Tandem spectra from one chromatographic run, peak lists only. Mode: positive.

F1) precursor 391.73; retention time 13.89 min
71.16 6, 87.13 6, 89.15 86, 107.18 6, 130.22 11, 133.22 47,
149.17 5, 151.25 12, 173.54 9, 177.29 11, 195.32 100, 196.32 9,
213.40 5, 391.67 4

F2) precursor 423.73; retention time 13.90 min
69.14 3, 89.15 34, 95.18 2, 109.21 3, 133.22 25, 151.25 4,
173.54 8, 173.55 4, 177.29 3, 195.32 9, 239.39 58, 407.74 6,
423.62 9, 423.73 100

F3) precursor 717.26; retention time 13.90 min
87.13 9, 89.15 100, 89.58 7, 133.22 74, 146.85 8, 173.55 12,
175.27 7, 177.29 28, 459.74 8, 503.81 48, 504.81 17, 508.98 8,
700.22 19, 717.27 56

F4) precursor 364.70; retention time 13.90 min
71.16 14, 81.15 5, 85.19 11, 89.15 74, 90.15 15, 130.22 6,
133.22 17, 151.25 100, 152.25 42, 173.54 9, 173.55 8, 272.54 7,
333.61 5, 348.67 4

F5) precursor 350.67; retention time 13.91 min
71.16 14, 85.19 6, 89.15 67, 95.18 5, 103.18 6, 130.22 6,
133.22 12, 147.26 5, 151.25 100, 152.25 7, 173.54 11, 319.58 5,
333.61 4, 333.63 8

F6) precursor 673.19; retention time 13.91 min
85.19 10, 87.13 11, 89.15 100, 117.21 7, 130.22 9, 133.22 92,
177.29 28, 221.36 6, 285.56 8, 459.74 41, 460.74 12, 656.15 27,
657.15 16, 673.19 55

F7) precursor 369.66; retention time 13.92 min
77.57 37, 89.15 38, 95.18 42, 98.57 36, 100.17 37, 103.66 32,
152.77 30, 173.54 100, 173.55 82, 179.05 35, 227.35 38, 241.02 39,
273.11 31, 312.78 33

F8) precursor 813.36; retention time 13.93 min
95.18 4, 173.54 7, 239.47 5, 313.58 100, 314.59 27, 465.71 5,
539.82 16, 540.83 8, 552.05 42, 553.05 31

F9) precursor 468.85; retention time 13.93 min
89.15 63, 90.15 3, 95.18 4, 133.22 47, 173.54 8, 177.29 16,
195.32 4, 239.39 10, 283.46 100, 284.46 12, 419.73 6, 451.81 6,
468.85 6

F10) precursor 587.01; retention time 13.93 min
81.11 15, 89.15 33, 107.19 13, 109.21 13, 133.22 18, 155.22 100,
203.33 16, 211.34 100, 212.35 14, 277.49 56, 291.52 23, 309.55 70,
310.55 15, 323.58 34

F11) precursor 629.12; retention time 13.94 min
85.19 6, 87.13 7, 89.15 100, 117.21 5, 130.22 8, 133.22 83,
177.29 30, 221.36 7, 285.56 9, 415.67 46, 416.67 9, 612.08 32,
613.08 12, 629.12 57

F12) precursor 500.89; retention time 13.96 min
107.19 10, 125.22 13, 135.21 10, 142.26 9, 153.24 9, 170.29 100,
173.54 12, 244.40 12, 313.58 22, 347.48 11, 403.60 30, 459.72 22,
482.86 61, 483.87 28

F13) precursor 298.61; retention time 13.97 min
58.12 5, 81.03 5, 95.89 4, 95.94 4, 173.54 19, 175.53 4,
228.46 10, 235.19 5, 235.21 4, 247.91 4, 258.53 11, 283.03 4,
298.61 39, 298.64 100

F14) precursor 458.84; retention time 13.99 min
95.18 18, 109.21 31, 173.54 23, 291.37 25, 308.60 16, 347.48 44,
359.65 22, 363.69 26, 377.68 16, 391.71 18, 395.71 14, 403.60 100,
409.74 29, 458.81 21

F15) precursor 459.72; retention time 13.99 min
109.21 20, 121.22 11, 123.24 12, 173.54 24, 245.42 11, 291.37 28,
319.58 16, 347.48 44, 351.64 18, 403.60 100, 404.61 22, 429.75 19,
459.72 24, 459.76 14

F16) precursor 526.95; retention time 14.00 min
89.15 73, 130.22 7, 133.22 74, 134.22 6, 173.54 8, 177.29 20,
239.39 5, 283.46 6, 327.53 100, 328.53 22, 445.77 5, 477.83 4,
509.91 6, 526.95 16

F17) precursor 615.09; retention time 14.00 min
87.13 6, 89.15 100, 133.22 76, 134.22 7, 173.54 6, 173.55 16,
177.29 25, 221.36 8, 283.46 6, 371.59 5, 415.67 99, 416.67 23,
598.05 10, 615.09 37

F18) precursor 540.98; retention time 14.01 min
71.16 13, 85.19 10, 89.15 100, 130.22 9, 133.22 83, 134.22 7,
173.55 7, 177.29 26, 283.46 6, 327.53 80, 328.53 14, 523.94 41,
524.94 22, 540.98 25

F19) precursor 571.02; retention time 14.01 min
89.15 100, 90.15 10, 109.21 13, 133.22 79, 134.22 20, 173.54 21,
173.55 20, 177.29 27, 277.49 10, 309.55 12, 311.57 15, 371.60 59,
372.60 78, 373.60 20

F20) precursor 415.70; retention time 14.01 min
69.14 13, 73.14 11, 81.15 15, 95.18 19, 109.21 13, 115.19 100,
117.15 25, 123.24 9, 147.26 10, 217.41 30, 235.44 26, 383.64 14,
415.68 11, 415.70 15

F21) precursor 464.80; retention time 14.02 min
95.18 12, 97.20 16, 109.21 15, 115.19 56, 117.15 23, 123.24 12,
147.26 13, 171.31 17, 173.54 54, 217.41 15, 235.44 25, 415.70 100,
464.80 93, 464.85 51

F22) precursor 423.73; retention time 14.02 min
89.15 55, 109.21 6, 130.22 3, 133.22 45, 151.25 5, 173.54 8,
177.29 8, 195.32 14, 239.39 100, 407.74 10, 423.62 13, 423.73 27

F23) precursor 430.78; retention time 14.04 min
95.18 21, 109.21 22, 173.54 39, 229.37 29, 269.44 16, 311.60 18,
321.60 17, 331.59 34, 349.62 100, 363.65 20, 367.65 82, 368.65 17,
381.68 42, 430.75 20

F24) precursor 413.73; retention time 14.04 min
69.14 4, 95.18 6, 109.21 13, 121.22 6, 123.24 4, 173.54 8,
173.54 27, 308.60 17, 331.59 11, 345.62 5, 347.64 8, 349.62 12,
363.65 5, 413.73 100

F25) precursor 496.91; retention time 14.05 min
71.16 12, 85.19 8, 89.15 99, 130.22 10, 133.22 73, 134.22 5,
177.29 26, 239.39 6, 283.46 100, 284.46 15, 285.56 6, 479.87 55,
480.87 18, 496.91 12

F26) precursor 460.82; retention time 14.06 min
121.22 29, 135.25 39, 139.25 35, 153.28 37, 163.31 22, 173.54 23,
203.33 43, 217.36 81, 231.39 100, 245.42 55, 259.45 81, 273.48 68,
429.75 77, 443.78 24

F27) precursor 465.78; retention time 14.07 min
69.14 3, 71.16 4, 81.15 3, 89.15 7, 95.18 4, 109.21 4,
133.22 4, 173.54 14, 211.41 2, 239.39 9, 429.76 3, 435.80 2,
465.78 100, 465.82 16

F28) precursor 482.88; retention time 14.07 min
89.15 100, 90.15 13, 95.18 11, 109.21 22, 133.22 68, 134.22 19,
155.26 29, 172.30 63, 173.29 24, 173.55 14, 177.29 18, 283.46 97,
284.46 63, 285.46 12

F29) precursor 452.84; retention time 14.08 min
71.16 12, 85.19 9, 89.15 84, 130.22 7, 133.22 62, 151.25 6,
177.29 13, 195.32 6, 239.39 100, 240.39 7, 285.56 4, 435.80 67,
436.80 14

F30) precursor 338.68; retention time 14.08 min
69.14 26, 71.16 15, 81.15 16, 83.17 28, 95.18 14, 97.20 27,
109.21 10, 111.23 11, 121.22 11, 135.25 12, 149.28 9, 303.61 21,
321.63 30, 338.68 100

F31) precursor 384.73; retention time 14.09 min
69.14 12, 71.16 7, 81.15 8, 83.17 15, 95.18 11, 97.20 15,
109.21 6, 111.23 7, 135.25 8, 149.28 8, 303.61 12, 321.63 22,
338.68 100, 339.68 26

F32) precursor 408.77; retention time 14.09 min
71.16 19, 85.19 12, 89.15 100, 107.18 7, 130.22 10, 133.22 48,
151.25 9, 173.54 4, 177.29 13, 195.32 96, 196.32 7, 285.56 4,
391.73 83, 392.73 20

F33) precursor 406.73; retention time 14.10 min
89.15 6, 95.18 4, 146.85 3, 146.85 4, 173.54 6, 195.32 5,
207.26 3, 239.39 4, 255.49 4, 360.66 5, 360.68 57, 361.69 11,
375.66 8, 406.73 100

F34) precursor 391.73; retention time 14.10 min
71.16 4, 89.15 13, 133.22 5, 143.08 28, 151.25 4, 173.54 7,
195.32 8, 227.43 4, 305.55 15, 311.43 100, 333.61 9, 352.50 36,
361.63 24

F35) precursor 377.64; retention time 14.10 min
85.15 13, 89.15 34, 133.22 20, 135.25 16, 151.25 10, 173.54 12,
191.30 21, 195.32 31, 231.39 19, 261.44 100, 262.45 17, 345.58 30,
346.59 10, 377.64 23

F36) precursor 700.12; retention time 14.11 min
85.11 1, 225.33 1, 313.59 1, 443.63 6, 444.64 1, 497.81 16,
498.81 5, 537.91 1, 699.99 1, 700.02 2, 700.06 2, 700.13 100

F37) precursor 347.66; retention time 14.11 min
71.16 27, 85.19 18, 89.15 100, 90.15 3, 107.18 4, 110.17 8,
124.20 4, 130.22 5, 133.22 22, 151.25 43, 306.58 37, 307.59 6

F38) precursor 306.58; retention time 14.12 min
63.45 2, 75.29 3, 110.17 35, 124.20 18, 130.12 6, 146.85 4,
146.86 3, 146.87 3, 173.54 3, 173.55 3, 293.72 3, 306.51 3,
306.55 5, 306.58 100

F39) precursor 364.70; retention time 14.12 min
71.16 25, 85.19 17, 89.15 100, 90.15 4, 107.18 4, 130.22 11,
133.22 32, 151.25 96, 152.25 4, 347.66 44, 348.66 11

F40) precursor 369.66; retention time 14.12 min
85.16 4, 86.15 15, 103.19 6, 173.54 1, 173.55 3, 309.63 2,
310.62 4, 324.65 4, 327.66 1, 369.64 2, 369.66 100, 369.71 5,
369.75 3, 369.79 16

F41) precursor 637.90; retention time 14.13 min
173.54 46, 491.69 25, 492.70 8, 502.73 12, 503.74 24, 533.79 8,
535.80 8, 550.80 66, 551.81 40, 577.82 8, 578.82 8, 579.84 42,
637.90 100, 638.03 17

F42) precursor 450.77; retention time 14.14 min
69.14 22, 81.15 19, 83.17 20, 95.18 19, 97.20 19, 109.21 17,
173.54 28, 245.47 55, 263.50 100, 264.50 14, 295.56 69, 296.56 13,
401.67 53, 450.77 23

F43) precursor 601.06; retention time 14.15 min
89.15 81, 133.22 91, 135.18 31, 173.54 28, 177.29 32, 215.32 59,
256.36 51, 295.39 54, 415.67 100, 416.67 28, 471.68 40, 560.07 13,
600.85 18, 601.06 39

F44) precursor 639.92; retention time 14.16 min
173.54 8, 465.69 8, 507.78 9, 535.80 22, 536.81 9, 552.82 41,
553.83 12, 561.81 8, 579.84 14, 580.84 13, 595.88 8, 621.89 15,
622.89 8, 639.92 100

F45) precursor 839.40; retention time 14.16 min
146.85 23, 173.54 26, 211.62 15, 313.58 82, 314.59 68, 315.59 23,
329.35 19, 339.62 66, 340.63 32, 578.09 39, 579.09 58, 580.10 41,
583.83 100, 584.84 78

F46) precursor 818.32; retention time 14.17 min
130.96 4, 173.53 7, 173.54 26, 173.55 12, 173.56 4, 224.91 4,
313.74 5, 353.62 15, 579.85 13, 580.86 8, 592.08 100, 593.09 65,
632.94 6, 818.32 37

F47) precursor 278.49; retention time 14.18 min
146.85 4, 146.86 4, 151.21 22, 166.25 38, 173.54 4, 201.25 30,
219.27 100, 278.49 51

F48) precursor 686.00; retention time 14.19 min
114.19 12, 173.54 47, 173.55 16, 239.33 14, 359.38 20, 360.39 17,
361.38 15, 431.51 21, 567.86 15, 611.89 58, 612.90 30, 645.91 100,
686.00 89, 686.11 20

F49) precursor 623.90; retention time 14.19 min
173.54 3, 503.74 4, 504.75 3, 535.80 5, 536.81 3, 545.80 52,
546.80 22, 564.83 5, 573.82 17, 574.82 6, 591.85 4, 605.88 30,
606.88 14, 623.90 100

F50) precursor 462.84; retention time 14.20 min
89.15 3, 149.28 5, 171.27 3, 173.54 6, 173.55 5, 201.31 4,
245.42 4, 257.43 9, 271.46 100, 272.46 13, 301.50 25, 327.58 9,
333.56 3

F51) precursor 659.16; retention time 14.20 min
89.15 100, 95.18 5, 133.22 84, 134.22 6, 146.84 6, 146.85 6,
175.27 6, 177.29 31, 277.49 6, 459.73 68, 460.74 16, 533.78 5,
659.09 6, 659.16 44

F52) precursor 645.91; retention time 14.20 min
89.15 8, 133.22 7, 173.54 4, 173.55 6, 459.74 3, 460.74 3,
537.76 4, 585.83 11, 586.83 6, 613.85 11, 614.85 4, 627.88 6,
645.91 100, 646.14 3

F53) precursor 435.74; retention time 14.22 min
81.15 7, 87.13 20, 89.15 18, 99.69 6, 120.92 6, 121.22 7,
133.22 7, 173.54 32, 173.55 17, 195.32 8, 239.39 16, 270.73 6,
435.74 100, 435.77 6

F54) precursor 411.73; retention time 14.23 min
69.14 5, 83.17 5, 89.15 6, 95.18 9, 109.21 9, 121.22 5,
133.22 5, 173.54 29, 173.55 20, 195.32 6, 267.44 10, 361.67 7,
393.70 9, 411.73 100

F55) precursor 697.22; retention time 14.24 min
89.15 8, 93.16 3, 133.22 8, 151.26 3, 173.54 31, 309.59 100,
310.59 24, 311.60 3, 353.66 3, 411.82 3, 680.17 6, 697.22 9

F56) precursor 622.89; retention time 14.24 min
173.54 3, 459.67 4, 503.74 4, 535.80 6, 545.80 100, 563.82 4,
564.83 4, 573.82 30, 591.85 3, 605.88 65, 622.90 4

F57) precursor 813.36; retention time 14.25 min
95.18 4, 109.21 3, 173.54 7, 239.47 7, 313.58 100, 314.59 25,
465.71 4, 539.82 15, 540.83 7, 552.05 33, 553.05 24

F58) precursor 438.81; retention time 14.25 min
89.15 53, 133.22 42, 151.25 6, 173.54 5, 177.29 8, 195.32 4,
239.39 100, 240.39 8, 421.77 6, 438.76 9

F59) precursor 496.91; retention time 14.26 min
89.15 65, 133.22 51, 134.22 4, 177.29 18, 195.32 4, 239.39 4,
283.46 100, 284.46 18, 479.87 6, 496.91 7

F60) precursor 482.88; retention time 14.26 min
89.15 64, 130.22 5, 133.22 50, 173.54 7, 177.29 16, 195.32 4,
239.39 4, 283.46 100, 284.46 14, 465.84 5, 482.88 6

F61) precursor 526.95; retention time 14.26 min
89.15 74, 133.22 69, 134.22 5, 173.54 8, 177.29 14, 283.46 6,
327.53 100, 328.53 23, 509.91 4, 510.91 3, 526.95 12

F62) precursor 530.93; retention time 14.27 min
95.18 27, 97.20 17, 155.22 73, 169.25 23, 173.54 39, 179.28 46,
183.28 23, 211.34 100, 217.41 19, 229.37 23, 235.44 28, 271.50 48,
285.53 42, 309.55 24

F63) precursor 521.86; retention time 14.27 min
77.85 2, 95.18 3, 121.74 2, 173.54 14, 180.97 2, 209.29 4,
218.31 2, 239.40 2, 277.49 2, 352.36 2, 447.64 2, 455.02 2,
521.86 100, 521.90 15

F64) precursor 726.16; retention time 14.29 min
102.35 2, 105.73 3, 109.21 3, 157.72 3, 171.31 5, 173.54 28,
227.43 9, 298.75 2, 374.07 3, 400.26 2, 428.56 2, 453.81 5,
686.12 5, 726.17 100

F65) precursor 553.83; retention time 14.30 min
89.15 3, 95.18 2, 135.25 2, 173.54 10, 173.55 3, 195.73 2,
241.34 2, 327.53 3, 503.74 2, 509.80 3, 519.67 2, 535.80 7,
553.83 100, 553.92 50

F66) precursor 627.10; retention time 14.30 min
81.15 3, 89.15 7, 133.22 6, 173.54 5, 173.55 18, 283.54 100,
284.55 22, 610.06 8, 611.07 5, 627.11 8

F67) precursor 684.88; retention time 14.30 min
91.15 13, 221.30 12, 225.27 12, 239.33 14, 355.42 22, 359.38 42,
360.39 11, 429.51 47, 430.52 16, 606.77 22, 607.77 13, 666.85 12,
684.88 18, 685.12 100

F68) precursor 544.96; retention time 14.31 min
81.15 16, 83.17 16, 109.21 37, 173.55 29, 203.33 20, 259.46 19,
277.49 100, 278.50 24, 291.52 30, 309.55 93, 310.55 28, 323.58 27,
363.61 17, 395.67 17

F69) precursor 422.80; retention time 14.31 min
69.14 17, 71.16 100, 85.19 76, 87.17 15, 89.15 42, 99.22 13,
103.18 39, 133.22 16, 173.54 19, 173.55 11, 195.32 79, 271.53 56,
405.76 88, 406.76 15

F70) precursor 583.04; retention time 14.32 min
89.15 3, 133.22 4, 173.55 11, 282.56 4, 283.54 100, 284.55 23,
538.07 3, 565.99 10, 567.00 5, 583.04 3

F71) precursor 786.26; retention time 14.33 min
173.54 17, 223.28 2, 238.11 2, 243.70 2, 271.69 2, 313.49 6,
402.48 2, 436.44 3, 495.78 14, 496.79 3, 531.78 6, 533.08 2,
685.83 2, 786.26 100

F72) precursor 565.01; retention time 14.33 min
89.15 8, 173.55 13, 281.57 30, 282.56 86, 299.60 25, 309.59 100,
309.63 37, 310.59 32, 310.62 90, 327.63 7, 327.66 35, 547.81 15,
547.96 9, 564.95 17

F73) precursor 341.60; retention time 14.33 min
86.60 6, 89.32 6, 92.59 6, 121.68 7, 136.65 7, 154.73 6,
173.54 35, 198.10 7, 201.08 6, 301.37 34, 341.57 8, 341.60 100,
341.70 8, 341.73 15

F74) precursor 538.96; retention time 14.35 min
89.15 4, 173.54 6, 281.57 8, 282.56 21, 282.58 8, 283.54 100,
283.56 26, 284.55 25, 299.60 6, 300.61 8, 521.92 6, 522.93 4,
538.91 4, 539.07 24

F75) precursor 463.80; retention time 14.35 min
173.54 19, 195.29 3, 229.37 4, 230.38 6, 239.39 3, 243.40 5,
244.40 8, 259.41 3, 260.42 3, 277.49 3, 283.54 3, 463.76 4,
463.80 100, 463.84 7

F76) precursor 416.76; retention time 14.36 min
107.16 11, 133.20 17, 147.23 19, 173.54 8, 210.39 100, 211.40 13,
219.39 20, 287.49 84, 288.49 14, 304.53 84, 305.53 14, 360.65 39,
361.65 8, 416.76 16

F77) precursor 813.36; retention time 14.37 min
95.18 4, 109.21 4, 173.55 10, 239.47 7, 313.58 100, 314.59 24,
331.61 3, 465.71 6, 466.72 3, 539.82 18, 540.83 8, 552.05 47,
553.05 33

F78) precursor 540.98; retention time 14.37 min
85.19 4, 87.13 4, 89.15 83, 133.22 77, 134.22 8, 177.29 19,
221.36 5, 239.39 5, 283.54 3, 327.53 100, 328.53 24, 523.94 4,
524.94 4, 540.98 12

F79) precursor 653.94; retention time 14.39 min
173.54 13, 173.55 7, 479.72 14, 507.78 10, 537.78 5, 551.81 15,
561.81 7, 562.81 5, 565.84 12, 566.85 80, 567.85 28, 593.86 13,
621.89 10, 653.95 100

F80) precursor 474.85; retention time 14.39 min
95.18 19, 107.19 21, 135.25 36, 149.28 35, 153.28 27, 163.31 22,
203.33 24, 231.39 88, 245.42 100, 259.45 69, 273.48 46, 443.78 36,
444.78 19, 457.81 20

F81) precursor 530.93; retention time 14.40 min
83.17 18, 95.18 19, 97.20 20, 109.21 19, 125.22 22, 195.29 15,
203.33 23, 259.41 51, 277.49 40, 309.55 44, 311.57 100, 312.57 32,
495.86 78, 496.86 43

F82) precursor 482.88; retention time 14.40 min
89.15 69, 130.21 8, 133.22 52, 134.22 3, 173.55 5, 177.29 17,
195.32 5, 283.46 100, 284.46 14, 307.53 3, 465.84 4, 482.88 6

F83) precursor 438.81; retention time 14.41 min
89.15 55, 133.22 45, 151.25 5, 177.29 8, 195.32 5, 239.39 100,
240.39 9, 421.77 6, 438.76 3

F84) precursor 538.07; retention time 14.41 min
281.57 36, 282.56 100, 283.54 4, 283.56 22, 299.60 33, 300.61 7,
537.91 4, 538.07 34

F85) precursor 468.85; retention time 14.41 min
89.15 69, 133.22 50, 173.54 9, 177.29 15, 195.32 6, 239.39 12,
283.46 100, 284.46 13, 451.81 8, 468.85 4

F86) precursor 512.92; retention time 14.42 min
89.15 93, 133.22 81, 134.22 5, 173.55 5, 177.29 23, 221.36 4,
239.39 5, 283.46 13, 327.53 100, 327.55 4, 328.53 15, 495.88 8,
496.88 4, 512.92 13

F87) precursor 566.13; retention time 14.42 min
173.54 18, 281.57 31, 282.56 100, 283.56 23, 299.60 31, 300.61 6,
309.63 31, 310.62 99, 311.62 25, 327.63 7, 327.66 23, 328.67 5,
565.97 5, 566.13 56

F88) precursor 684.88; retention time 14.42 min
91.15 22, 149.19 21, 173.54 28, 221.30 20, 225.27 32, 239.33 24,
285.29 18, 341.36 16, 355.42 43, 359.38 88, 360.39 32, 429.51 100,
430.52 35, 684.88 25

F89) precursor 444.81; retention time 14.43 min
71.33 4, 109.21 15, 123.24 5, 124.35 4, 149.17 7, 173.54 30,
180.42 4, 189.30 6, 199.33 100, 200.33 7, 215.41 5, 295.56 5,
360.68 6, 406.73 9

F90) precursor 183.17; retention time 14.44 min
59.99 18, 72.94 4, 78.94 4, 114.08 29, 119.09 43, 119.55 4,
127.87 5, 132.10 10, 142.12 100, 155.14 32, 173.54 16, 173.55 21,
183.17 8, 183.19 8

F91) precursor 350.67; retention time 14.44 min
71.16 5, 85.55 5, 89.15 69, 119.88 5, 133.22 10, 146.84 5,
146.85 10, 146.86 6, 151.25 100, 152.25 7, 162.77 6, 173.54 8,
239.34 5, 252.45 6

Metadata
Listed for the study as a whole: Synechococcus, environmental samples
Mass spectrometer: Orbitrap ID-X
Preparation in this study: Solid-phase extraction (PPL) of marine DOM and algal extracts; LC-MS/MS on Orbitrap ID-X, positive mode, data-dependent MS2.
Extract: PPL solid-phase extraction
Method: Orbitrap ID-X, positive mode, MS2
Title: DOM Interlab-LCMS 2021 - lab13
